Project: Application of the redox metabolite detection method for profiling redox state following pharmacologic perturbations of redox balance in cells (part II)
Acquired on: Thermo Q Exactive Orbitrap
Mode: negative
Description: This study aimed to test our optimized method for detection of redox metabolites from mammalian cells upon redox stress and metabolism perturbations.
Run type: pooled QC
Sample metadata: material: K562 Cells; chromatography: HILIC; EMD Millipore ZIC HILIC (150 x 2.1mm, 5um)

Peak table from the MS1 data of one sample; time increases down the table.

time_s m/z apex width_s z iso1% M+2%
747 163.025 8.9e4 15 - - -
747 118.005 8.5e4 92 - - -
747 158.944 6.7e4 11 - - -
749 304.079 1.6e5 12 1 15 -
749 402.046 6.8e4 10 - - -
750 369.000 3.8e5 20 - - -
750 131.083 2.9e5 15 - - -
750 601.924 1.4e5 15 - - -
750 260.475 1.0e5 13 - - -
750 118.952 8.7e4 22 - - -
750 288.918 7.9e4 21 - - -
750 505.948 6.7e4 21 1 27 -
750 300.459 6.3e4 20 - - -
752 176.936 1.1e5 24 - - -
752 189.004 9.4e4 13 - - -
752 480.931 7.3e4 12 - - -
752 623.908 6.6e4 14 - - -
752 537.935 6.1e4 20 - - -
754 286.920 1.6e5 45 - - -
754 163.062 7.1e4 20 - - -
756 244.997 1.9e5 14 - - -
756 247.010 6.3e4 10 - - -
756 336.888 6.0e4 7 - - -
758 168.082 1.8e5 102 - - -
758 197.955 1.2e5 9 - - -
758 310.979 1.0e5 8 - - -
758 252.961 8.2e4 7 - - -
758 223.028 6.5e4 14 - - -
760 143.108 7.9e5 41 - - -
760 197.971 5.5e5 17 - - -
760 422.088 4.0e5 10 1 14 -
760 198.999 2.9e5 9 - - -
760 194.947 1.9e5 11 - - -
760 127.004 1.5e5 17 - - -
760 93.035 1.4e5 189 - - -
760 420.958 1.2e5 17 - - -
760 317.936 1.1e5 9 - - -
760 282.252 9.1e4 7 - - -
760 506.993 8.1e4 11 - - -
760 461.904 7.6e4 19 - - -
760 390.982 7.1e4 9 - - -
763 129.019 8.6e5 39 - - -
763 167.989 2.5e5 17 - - -
763 216.929 1.4e5 22 - - -
763 235.171 1.1e5 7 - - -
763 239.060 1.1e5 7 - - -
763 277.959 9.7e4 7 - - -
763 241.217 8.4e4 7 - - -
765 107.991 8.5e5 17 - - -
765 135.986 7.2e5 15 - - -
765 317.946 7.1e5 15 1 2 2
765 136.994 6.4e5 15 - - -
765 198.061 6.1e5 15 - - -
765 154.997 3.7e5 17 - - -
765 154.994 1.8e5 17 - - -
765 264.161 1.8e5 9 - - -
765 538.922 1.6e5 11 - - -
765 458.949 1.3e5 28 - - -
765 434.927 1.2e5 11 - - -
765 421.227 1.1e5 7 - - -
765 639.942 1.1e5 11 1 14 -
765 308.057 9.4e4 7 - - -
765 415.955 9.3e4 7 - - -
765 396.962 8.9e4 7 - - -
765 304.031 8.5e4 7 - - -
765 308.979 8.2e4 7 - - -
767 458.903 7.3e5 49 1 21 77
767 98.490 5.4e5 17 - - -
767 138.986 3.4e5 13 - - -
767 87.045 2.2e5 560 - - -
767 168.984 2.1e5 15 - - -
767 226.018 1.7e5 7 - - -
767 227.202 1.7e5 7 - - -
767 415.923 1.6e5 7 - - -
767 440.945 1.5e5 17 1 8 -
767 402.996 1.4e5 7 - - -
767 399.011 1.4e5 7 - - -
767 237.967 1.3e5 7 - - -
767 414.973 1.1e5 7 - - -
767 437.905 9.1e4 11 - - -
767 595.978 9.0e4 7 - - -
769 154.985 3.1e5 17 - - -
769 259.961 2.7e5 15 - - -
769 253.944 2.1e5 20 - - -
769 123.986 2.0e5 11 - - -
769 411.997 1.2e5 7 - - -
769 220.972 1.2e5 7 - - -
769 418.951 1.0e5 7 - - -
769 256.236 1.0e5 9 - - -
769 239.140 9.9e4 7 - - -
769 277.960 8.8e4 7 - - -
769 252.468 8.0e4 7 - - -
769 658.882 7.9e4 7 - - -
769 442.017 7.6e4 7 - - -
771 169.992 5.6e5 28 - - -
771 275.018 1.6e5 7 - - -
771 223.028 1.2e5 7 - - -
771 395.969 1.1e5 9 - - -
771 367.053 9.2e4 7 - - -
771 220.147 7.8e4 7 - - -
